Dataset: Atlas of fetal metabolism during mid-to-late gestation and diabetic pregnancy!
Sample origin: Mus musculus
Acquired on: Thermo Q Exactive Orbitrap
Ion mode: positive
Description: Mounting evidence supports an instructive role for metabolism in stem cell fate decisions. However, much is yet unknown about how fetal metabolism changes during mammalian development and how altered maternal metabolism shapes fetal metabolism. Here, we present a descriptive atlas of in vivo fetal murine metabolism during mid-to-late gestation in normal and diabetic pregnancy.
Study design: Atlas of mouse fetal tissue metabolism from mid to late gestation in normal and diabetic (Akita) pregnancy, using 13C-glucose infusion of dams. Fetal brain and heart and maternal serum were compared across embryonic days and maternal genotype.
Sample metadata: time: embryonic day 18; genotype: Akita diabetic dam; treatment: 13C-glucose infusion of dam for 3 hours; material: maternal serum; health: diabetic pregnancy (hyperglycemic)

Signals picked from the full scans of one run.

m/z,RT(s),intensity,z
212.116,326,2.7e4,-
174.076,326,2.6e4,-
429.162,326,2.6e4,-
238.127,326,2.5e4,-
518.174,329,2.8e5,1
526.160,329,2.6e5,-
645.104,329,2.2e5,-
158.044,329,1.5e5,-
182.102,329,1.5e5,-
631.108,329,1.5e5,-
166.107,329,1.5e5,-
212.060,329,1.3e5,-
212.084,329,1.3e5,-
233.149,329,1.3e5,-
212.174,329,9.1e4,-
525.164,329,5.8e4,-
212.081,329,5.8e4,-
129.102,329,5.1e4,-
661.077,329,4.8e4,-
359.183,329,3.4e4,-
278.122,329,3.2e4,-
246.133,329,2.8e4,-
266.123,329,2.5e4,-
201.111,329,2.5e4,-
282.119,331,2.8e5,1
396.107,331,2.5e5,-
118.104,331,1.4e5,-
529.217,331,1.2e5,-
200.978,331,1.1e5,-
212.177,331,1.1e5,-
318.190,331,1.1e5,-
201.130,331,8.7e4,-
259.053,331,8.5e4,-
306.165,331,6.1e4,-
282.154,331,5.7e4,-
170.067,331,5.3e4,-
104.082,331,4.7e4,-
527.051,331,4.7e4,-
104.042,331,4.5e4,-
407.248,331,4.0e4,-
315.079,331,4.0e4,-
104.099,331,3.7e4,-
104.067,331,2.5e4,-
118.101,334,4.0e5,1
118.121,334,3.9e5,-
292.149,334,3.5e5,1
249.107,334,2.3e5,1
118.082,334,2.3e5,-
130.159,334,2.2e5,1
422.103,334,1.3e5,-
118.054,334,1.3e5,-
339.175,334,9.2e4,-
130.125,334,6.8e4,-
215.094,334,6.6e4,-
923.685,334,6.3e4,-
217.154,334,5.6e4,-
130.081,334,5.3e4,-
170.150,334,4.5e4,-
130.091,334,4.4e4,-
170.084,334,4.2e4,-
373.135,334,4.1e4,-
216.122,334,3.9e4,-
656.146,334,3.7e4,-
170.099,334,3.5e4,-
206.138,334,3.3e4,-
461.033,334,3.2e4,-
198.123,334,2.5e4,-
177.086,334,2.5e4,-
118.073,337,3.5e5,-
164.073,337,3.0e5,-
124.087,337,2.3e5,-
160.096,337,2.2e5,-
356.216,337,2.0e5,1
616.174,337,1.8e5,1
482.153,337,1.4e5,-
212.012,337,1.3e5,-
304.149,337,1.2e5,-
445.059,337,1.1e5,-
212.063,337,1.1e5,-
147.047,337,1.1e5,-
84.081,337,1.0e5,-
245.076,337,9.6e4,-
118.092,337,9.3e4,-
429.269,337,8.3e4,-
170.116,337,7.2e4,-
171.089,337,7.0e4,-
272.088,337,6.8e4,-
443.248,337,5.5e4,-
170.033,337,5.3e4,-
188.102,337,4.6e4,-
399.357,337,4.5e4,-
421.107,337,4.5e4,-
209.201,337,4.3e4,-
168.065,337,4.3e4,-
500.081,337,4.2e4,-
278.133,337,4.0e4,-
368.216,337,4.0e4,-
239.665,337,3.6e4,-
131.083,337,3.3e4,-
155.081,337,2.9e4,-
500.295,337,2.9e4,-
341.173,340,3.1e5,1
311.206,340,2.9e5,1
118.091,340,2.4e5,1
194.102,340,1.7e5,-
382.253,340,1.0e5,-
733.252,340,9.1e4,1
309.191,340,6.4e4,-
155.010,340,6.4e4,-
327.007,340,6.3e4,-
352.170,340,6.3e4,-
130.091,340,5.5e4,-
197.053,340,5.1e4,-
923.574,340,4.0e4,-
351.174,340,3.9e4,-
235.092,340,3.4e4,-
831.215,340,3.2e4,-
334.185,340,2.9e4,-
116.143,340,2.9e4,-
172.036,340,2.8e4,-
192.122,340,2.5e4,-
404.983,340,2.5e4,-
116.037,343,2.7e5,-
118.071,343,2.4e5,-
166.072,343,2.1e5,-
173.092,343,1.6e5,-
267.058,343,1.5e5,-
240.108,343,1.2e5,-
290.133,343,6.6e4,-
228.133,343,5.1e4,-
170.085,343,4.1e4,-
304.199,343,2.9e4,-
257.073,343,2.7e4,-
145.097,343,2.6e4,-
102.055,343,2.5e4,-
70.066,347,3.8e5,-
245.149,347,6.3e4,-
245.015,347,6.0e4,-
320.159,347,4.6e4,-
162.022,347,4.0e4,-
116.065,350,2.3e5,-
250.139,350,1.3e5,-
337.159,350,7.5e4,-
262.139,350,7.3e4,-
248.116,350,7.3e4,-
923.794,350,3.8e4,-
394.091,350,3.5e4,-
277.088,350,3.1e4,-
170.070,350,2.5e4,-
116.054,353,3.8e5,1
116.087,353,2.9e5,-
276.125,353,7.5e4,-
309.146,353,6.4e4,-
194.157,353,6.0e4,-
227.138,353,6.0e4,-
113.108,353,5.8e4,-
90.092,353,5.0e4,-
381.179,353,3.9e4,-
498.279,353,3.3e4,-
133.097,353,3.1e4,-
150.112,353,2.7e4,-
160.034,353,2.7e4,-
302.158,353,2.2e4,-
189.113,353,1.9e4,-
116.067,356,3.9e5,-
116.076,356,3.6e5,-
116.062,356,2.7e5,-
970.920,356,2.6e5,-
263.159,356,2.5e5,-
224.112,356,2.2e5,1
116.079,356,2.2e5,-
731.237,356,9.5e4,1
133.101,356,9.5e4,-
230.132,356,5.1e4,-
227.078,356,4.4e4,-
434.248,356,4.4e4,-
214.118,356,3.8e4,-
320.180,356,3.6e4,-
420.087,356,2.8e4,-
174.148,356,2.7e4,-
152.070,356,2.5e4,-
111.055,356,2.4e4,-
297.191,359,1.8e5,1
138.052,359,1.8e5,-
968.472,359,1.4e5,3
382.124,359,1.4e5,-
211.104,359,1.2e5,-
354.201,359,1.0e5,-
286.175,359,9.4e4,-
195.125,359,6.9e4,-
194.097,359,5.4e4,-
968.137,359,3.2e4,-
969.360,359,3.1e4,-
246.094,359,3.0e4,-
171.099,359,2.7e4,-
291.104,359,2.0e4,-
229.154,362,3.8e5,1
970.253,362,3.4e5,3
968.697,362,1.3e5,-
219.133,362,1.2e5,-
